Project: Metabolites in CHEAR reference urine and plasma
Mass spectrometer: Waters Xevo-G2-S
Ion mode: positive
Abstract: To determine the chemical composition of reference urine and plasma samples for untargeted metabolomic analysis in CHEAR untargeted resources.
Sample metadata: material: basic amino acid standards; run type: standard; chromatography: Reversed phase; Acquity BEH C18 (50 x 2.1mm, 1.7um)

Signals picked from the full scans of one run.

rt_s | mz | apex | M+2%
9 | 274.051 | 4.4e3 | -
11 | 579.266 | 2.0e3 | -
12 | 252.067 | 6.9e3 | -
12 | 1111.586 | 2.8e3 | -
16 | 158.963 | 6.1e3 | -
20 | 122.097 | 7.2e3 | -
20 | 142.123 | 4.0e3 | -
20 | 170.118 | 3.4e3 | -
20 | 156.138 | 2.5e3 | -
20 | 124.113 | 2.4e3 | -
23 | 172.114 | 2.8e3 | -
23 | 1112.568 | 2.1e3 | -
25 | 578.257 | 7.2e3 | -
25 | 1111.526 | 4.5e3 | -
25 | 1112.552 | 4.1e3 | -
25 | 1111.607 | 1.9e3 | -
26 | 578.268 | 3.9e3 | -
26 | 558.281 | 3.0e3 | -
26 | 1111.581 | 3.0e3 | -
26 | 557.238 | 1.9e3 | -
28 | 271.035 | 3.2e3 | -
30 | 201.044 | 3.9e3 | -
35 | 203.974 | 2.6e3 | -
37 | 579.258 | 1.7e3 | -
38 | 279.094 | 2.7e3 | -
40 | 252.080 | 2.1e3 | -
41 | 203.971 | 2.8e3 | 6
43 | 137.989 | 2.8e3 | -
43 | 175.977 | 2.6e3 | -
46 | 1111.569 | 4.3e3 | -
46 | 1111.521 | 3.9e3 | -
46 | 557.241 | 2.6e3 | -
46 | 579.259 | 2.3e3 | -
47 | 272.033 | 1.1e4 | 11
47 | 1112.542 | 4.7e3 | -
48 | 271.038 | 4.0e3 | -
51 | 137.988 | 3.4e3 | -
53 | 255.012 | 2.3e3 | -
54 | 1111.544 | 5.6e3 | -
55 | 556.277 | 8.5e4 | 3
55 | 270.035 | 2.9e4 | -
55 | 578.256 | 7.4e3 | -
55 | 1111.591 | 3.5e3 | -
55 | 578.281 | 3.1e3 | -
55 | 279.090 | 2.5e3 | -
58 | 125.986 | 2.1e3 | -
62 | 172.111 | 1.9e3 | -
70 | 290.026 | 2.9e3 | -
70 | 578.244 | 2.3e3 | -
70 | 578.274 | 2.2e3 | -
70 | 125.987 | 2.0e3 | -
72 | 558.278 | 2.1e3 | -
73 | 158.962 | 3.4e3 | 4
74 | 273.046 | 1.8e3 | -
75 | 1111.570 | 1.9e3 | -
76 | 578.261 | 4.3e3 | -
78 | 1111.541 | 3.1e3 | -
78 | 273.042 | 2.7e3 | -
81 | 523.086 | 2.3e3 | -
81 | 523.110 | 1.9e3 | 34
83 | 501.115 | 3.6e4 | -
83 | 499.098 | 3.7e3 | -
83 | 420.146 | 2.3e3 | -
83 | 500.107 | 2.3e3 | -
85 | 251.062 | 1.7e4 | -
85 | 503.099 | 3.6e3 | -
85 | 168.082 | 1.8e3 | -
86 | 250.054 | 2.3e3 | -
87 | 753.168 | 3.1e3 | -
88 | 753.191 | 2.2e3 | -
88 | 753.681 | 2.1e3 | -
88 | 255.074 | 1.8e3 | -
89 | 1005.245 | 1.0e4 | -
90 | 503.130 | 1.4e4 | -
90 | 252.025 | 7.1e3 | -
90 | 879.705 | 4.1e3 | -
90 | 756.224 | 3.8e3 | -
90 | 1005.735 | 3.0e3 | -
90 | 628.683 | 3.0e3 | -
90 | 239.038 | 2.7e3 | -
90 | 239.053 | 2.2e3 | -
90 | 155.072 | 2.2e3 | -
90 | 1130.773 | 1.8e3 | -
90 | 1172.944 | 1.8e3 | -
91 | 754.191 | 5.8e4 | -
91 | 252.029 | 7.7e3 | -
91 | 1006.287 | 3.9e3 | -
91 | 251.983 | 2.4e3 | -
91 | 155.069 | 2.1e3 | -
92 | 754.225 | 1.7e4 | -
92 | 1006.254 | 9.2e3 | -
92 | 252.008 | 3.9e3 | -
92 | 757.179 | 2.2e3 | -
92 | 755.729 | 2.0e3 | -
92 | 1089.613 | 1.9e3 | -
93 | 880.208 | 3.8e3 | -
93 | 1007.238 | 3.3e3 | -
93 | 879.742 | 2.3e3 | -
95 | 252.069 | 3.4e5 | -
95 | 237.046 | 7.7e4 | -
95 | 254.067 | 2.0e4 | -
95 | 628.653 | 4.8e3 | -
95 | 879.715 | 4.4e3 | -
95 | 1005.759 | 4.3e3 | -
96 | 1005.296 | 3.9e3 | -
96 | 629.655 | 2.6e3 | -
96 | 1111.588 | 2.2e3 | -
96 | 628.689 | 2.1e3 | -
97 | 756.183 | 9.7e3 | -
97 | 236.039 | 2.2e3 | -
97 | 1006.749 | 2.1e3 | -
97 | 880.747 | 1.8e3 | -
98 | 253.072 | 4.7e4 | -
98 | 754.686 | 1.5e4 | -
98 | 501.110 | 7.4e3 | -
98 | 502.131 | 1.9e3 | -
98 | 879.752 | 1.9e3 | -
99 | 756.233 | 2.4e3 | -
99 | 765.686 | 2.1e3 | -
100 | 578.256 | 6.3e3 | -
100 | 754.726 | 5.5e3 | -
100 | 290.024 | 5.4e3 | -
100 | 558.271 | 2.4e3 | -
101 | 154.066 | 6.5e3 | -
101 | 1112.542 | 3.8e3 | -
101 | 1005.746 | 2.2e3 | -
101 | 237.001 | 1.8e3 | -
102 | 628.657 | 4.3e3 | -
102 | 756.211 | 3.9e3 | -
103 | 879.734 | 2.3e3 | -
103 | 502.115 | 2.0e3 | -
104 | 272.035 | 4.1e3 | -
104 | 766.192 | 1.8e3 | -
104 | 639.641 | 1.8e3 | -
105 | 765.191 | 1.9e3 | -
107 | 259.027 | 1.9e3 | -
108 | 598.072 | 1.9e3 | -
110 | 557.234 | 2.5e3 | -
110 | 301.523 | 2.2e3 | -
112 | 274.051 | 1.2e4 | -
113 | 238.058 | 1.9e3 | -
115 | 271.037 | 3.3e3 | -
116 | 158.963 | 2.4e3 | -
117 | 350.986 | 2.9e3 | -
118 | 236.074 | 2.3e4 | -
119 | 272.032 | 6.2e3 | -
121 | 271.040 | 3.6e3 | -
121 | 252.016 | 1.8e3 | -
122 | 501.114 | 1.7e3 | -
123 | 290.024 | 3.4e3 | -
124 | 578.258 | 7.0e3 | -
124 | 1111.583 | 4.4e3 | -
124 | 556.192 | 1.8e3 | -
125 | 1111.540 | 6.9e3 | -
126 | 558.288 | 4.2e3 | -
126 | 1113.560 | 1.8e3 | -
129 | 167.014 | 1.9e3 | -
130 | 557.301 | 9.1e3 | -
130 | 186.956 | 1.8e3 | -
131 | 272.032 | 7.1e3 | -
131 | 1112.530 | 3.2e3 | -
131 | 1112.573 | 2.7e3 | -
133 | 578.278 | 2.6e3 | -
133 | 261.132 | 2.0e3 | -
134 | 579.261 | 2.1e3 | -
134 | 279.093 | 2.0e3 | -
134 | 271.031 | 1.8e3 | -
138 | 557.237 | 2.9e3 | -
139 | 290.025 | 3.1e3 | -
141 | 1112.551 | 4.5e3 | -
142 | 557.279 | 2.6e4 | -
142 | 1111.577 | 3.2e3 | -
142 | 271.038 | 3.0e3 | -
143 | 1111.527 | 4.5e3 | -
143 | 170.119 | 3.7e3 | -
144 | 296.026 | 2.3e3 | -
144 | 167.014 | 2.3e3 | -
145 | 172.113 | 2.3e3 | -
146 | 167.011 | 2.0e3 | -
147 | 350.991 | 2.0e3 | -
151 | 279.087 | 1.8e3 | -
152 | 296.032 | 2.3e3 | -
154 | 254.072 | 1.8e3 | -
156 | 254.069 | 2.0e3 | -
160 | 558.274 | 3.1e3 | -
165 | 186.958 | 2.1e3 | -
166 | 1112.539 | 5.0e3 | -
166 | 279.092 | 2.2e3 | -
170 | 349.184 | 4.2e3 | -
171 | 1111.588 | 2.7e3 | -
171 | 167.013 | 2.5e3 | -
172 | 271.036 | 2.4e3 | -
173 | 578.257 | 6.9e3 | -
174 | 556.277 | 8.4e4 | 4
174 | 1111.539 | 9.2e3 | -
175 | 578.277 | 2.0e3 | -
176 | 272.033 | 5.4e3 | -
176 | 1112.565 | 2.9e3 | -
178 | 254.065 | 2.2e3 | -
179 | 296.033 | 2.7e3 | -
181 | 350.984 | 2.4e3 | -
183 | 186.957 | 2.1e3 | -
184 | 296.030 | 2.8e3 | -
187 | 393.210 | 3.4e3 | -
191 | 279.094 | 3.1e3 | -
192 | 167.010 | 2.4e3 | -
194 | 290.022 | 2.4e3 | -
196 | 1112.538 | 4.4e3 | -
196 | 1111.484 | 1.8e3 | -
197 | 1111.558 | 5.8e3 | -
197 | 579.263 | 1.9e3 | -
198 | 253.072 | 6.3e3 | -
200 | 271.040 | 2.2e3 | -
201 | 1111.600 | 2.3e3 | -
202 | 556.277 | 7.4e4 | 5
202 | 578.258 | 5.0e3 | -
203 | 254.066 | 3.0e3 | -
204 | 296.042 | 1.8e3 | -
206 | 274.052 | 7.3e3 | -
206 | 125.992 | 1.7e3 | -
208 | 1112.579 | 2.7e3 | -
209 | 578.246 | 3.6e3 | -
210 | 556.210 | 1.8e3 | -
211 | 578.264 | 3.8e3 | -
211 | 296.030 | 3.1e3 | -
211 | 350.986 | 2.5e3 | -
211 | 271.040 | 2.0e3 | -
213 | 1111.527 | 4.2e3 | -
214 | 476.303 | 2.0e3 | -
219 | 271.036 | 2.4e3 | -
219 | 501.121 | 2.0e3 | -
220 | 253.070 | 6.1e3 | -
220 | 296.033 | 3.5e3 | -
220 | 375.147 | 2.3e3 | -
225 | 274.062 | 2.7e3 | -
227 | 403.144 | 7.4e4 | 6
227 | 202.076 | 2.9e4 | -
227 | 425.124 | 4.7e3 | -
227 | 405.156 | 3.2e3 | -
230 | 290.026 | 2.4e3 | -
230 | 271.040 | 2.0e3 | -
231 | 253.073 | 6.8e3 | -
231 | 578.270 | 3.2e3 | -
231 | 186.957 | 2.5e3 | -
232 | 274.048 | 6.1e3 | -
232 | 557.240 | 2.5e3 | -
232 | 350.992 | 2.1e3 | -
233 | 1112.561 | 3.2e3 | -
235 | 474.180 | 3.9e4 | 7
235 | 238.100 | 2.8e3 | -
235 | 238.089 | 2.6e3 | -
238 | 125.987 | 3.5e3 | -
239 | 279.099 | 1.9e3 | -
240 | 408.170 | 1.3e5 | 4
240 | 204.590 | 5.0e4 | -
240 | 197.076 | 1.9e3 | -
245 | 251.085 | 5.9e5 | -
245 | 236.062 | 6.3e4 | -
245 | 250.078 | 1.3e4 | -
245 | 154.066 | 2.8e3 | -
245 | 254.074 | 2.7e3 | -
245 | 238.056 | 2.7e3 | -
245 | 172.098 | 2.6e3 | -
245 | 157.087 | 2.1e3 | -
246 | 350.985 | 3.2e3 | -
247 | 1111.569 | 3.3e3 | -
247 | 558.275 | 3.2e3 | -
249 | 501.114 | 2.2e3 | -
250 | 254.068 | 2.7e3 | -
251 | 1111.543 | 5.8e3 | -
251 | 279.091 | 2.9e3 | -
255 | 272.031 | 4.0e3 | -
255 | 1112.562 | 3.0e3 | -
255 | 1112.525 | 2.0e3 | -
255 | 1111.598 | 1.8e3 | -
257 | 578.256 | 3.8e3 | -
257 | 290.025 | 2.7e3 | -
260 | 274.051 | 7.6e3 | -
260 | 272.042 | 2.4e3 | -
261 | 279.094 | 2.5e3 | -
262 | 271.035 | 1.8e3 | -
262 | 118.087 | 1.7e3 | -
263 | 186.957 | 2.7e3 | -
264 | 1112.567 | 2.2e3 | -
266 | 350.988 | 2.7e3 | -
266 | 229.142 | 2.6e3 | -
269 | 1111.560 | 3.5e3 | -
270 | 254.064 | 2.6e3 | -
271 | 274.051 | 7.4e3 | -
275 | 296.031 | 3.0e3 | -
276 | 182.987 | 2.2e3 | -
276 | 274.063 | 1.7e3 | -
277 | 279.090 | 2.1e3 | -
278 | 294.103 | 8.0e3 | -
278 | 157.089 | 3.1e3 | -
280 | 295.111 | 2.4e5 | -
280 | 156.080 | 1.8e3 | -
281 | 502.113 | 1.4e4 | -
281 | 578.250 | 2.4e3 | -
282 | 502.109 | 5.4e3 | -
282 | 1111.537 | 4.4e3 | -
282 | 558.292 | 2.1e3 | -
284 | 272.031 | 4.7e3 | -
285 | 253.064 | 1.9e3 | -
285 | 172.119 | 1.9e3 | -
291 | 1111.543 | 7.7e3 | -
291 | 274.042 | 3.1e3 | -
291 | 376.131 | 2.5e3 | -
292 | 237.041 | 3.0e3 | -
294 | 557.279 | 2.3e4 | -
294 | 479.158 | 2.2e4 | -
294 | 578.253 | 4.5e3 | -
294 | 279.094 | 3.4e3 | -
294 | 182.986 | 2.3e3 | -
296 | 362.164 | 8.3e4 | -
296 | 158.191 | 1.8e3 | -
299 | 351.134 | 2.0e3 | -
300 | 279.081 | 2.7e4 | -
302 | 1112.550 | 4.9e3 | -
302 | 1111.581 | 3.0e3 | -
303 | 141.983 | 1.8e3 | -
305 | 168.081 | 2.3e3 | -
306 | 338.125 | 4.5e4 | -
306 | 359.103 | 3.2e4 | -
306 | 211.123 | 3.7e3 | -
306 | 154.065 | 3.0e3 | -
306 | 157.088 | 1.9e3 | -
308 | 558.272 | 2.8e3 | -
309 | 279.094 | 3.0e3 | -
310 | 237.045 | 3.3e3 | -
310 | 1112.576 | 2.8e3 | -
310 | 558.291 | 2.5e3 | -
310 | 556.200 | 2.1e3 | -
311 | 272.033 | 4.6e3 | -
311 | 253.070 | 3.1e3 | -
312 | 578.267 | 1.8e3 | -
315 | 265.101 | 2.3e4 | -
315 | 213.146 | 3.0e3 | -
316 | 358.121 | 4.7e4 | -
324 | 557.282 | 2.0e4 | -
324 | 137.988 | 9.8e3 | -
324 | 1111.532 | 4.6e3 | -
324 | 141.959 | 2.1e3 | -
325 | 158.962 | 8.0e3 | -
325 | 272.034 | 4.3e3 | -
326 | 321.127 | 4.9e4 | -
326 | 445.166 | 2.3e3 | -
328 | 279.091 | 3.0e3 | -
329 | 558.281 | 4.0e3 | -
329 | 1112.536 | 3.4e3 | -
330 | 184.986 | 2.2e3 | -
330 | 286.028 | 2.0e3 | -
330 | 296.025 | 1.9e3 | -
331 | 357.121 | 9.4e3 | -
331 | 357.138 | 5.0e3 | -
334 | 182.985 | 3.2e3 | -
336 | 143.997 | 2.5e3 | -
338 | 172.113 | 3.7e3 | -
338 | 122.548 | 2.3e3 | -
338 | 158.150 | 1.9e3 | -
340 | 250.182 | 4.2e3 | -
340 | 158.155 | 2.9e3 | -
340 | 279.118 | 2.5e3 | -
340 | 458.103 | 1.9e3 | -
341 | 228.198 | 4.3e3 | -
341 | 274.060 | 1.9e3 | -
342 | 406.176 | 9.6e3 | -
342 | 167.006 | 2.7e3 | -
342 | 459.088 | 2.3e3 | -
342 | 475.107 | 2.0e3 | -
342 | 1112.515 | 1.8e3 | -
343 | 279.095 | 8.9e3 | -
343 | 186.957 | 4.6e3 | -
343 | 296.035 | 2.6e3 | -
344 | 443.181 | 1.2e5 | -
345 | 439.152 | 6.6e4 | -
345 | 476.104 | 2.2e3 | -
345 | 130.065 | 2.0e3 | -
345 | 168.084 | 1.9e3 | -
346 | 344.119 | 1.9e3 | -
347 | 1111.532 | 4.3e3 | -
347 | 344.101 | 3.0e3 | -
347 | 122.550 | 2.0e3 | -
348 | 457.091 | 1.6e4 | -
348 | 184.986 | 2.3e3 | -
349 | 319.112 | 9.5e4 | -
349 | 341.094 | 8.4e4 | -
349 | 349.159 | 8.9e3 | -
349 | 272.035 | 3.9e3 | -
350 | 1111.547 | 6.1e3 | -
350 | 253.072 | 4.4e3 | -
350 | 558.274 | 2.4e3 | -
350 | 141.959 | 2.0e3 | -
353 | 279.098 | 3.8e3 | -
353 | 194.120 | 2.4e3 | -
354 | 274.051 | 4.3e3 | -
354 | 578.265 | 2.6e3 | -
356 | 335.143 | 1.0e5 | -
358 | 279.116 | 1.5e6 | 5
358 | 157.089 | 3.2e4 | -
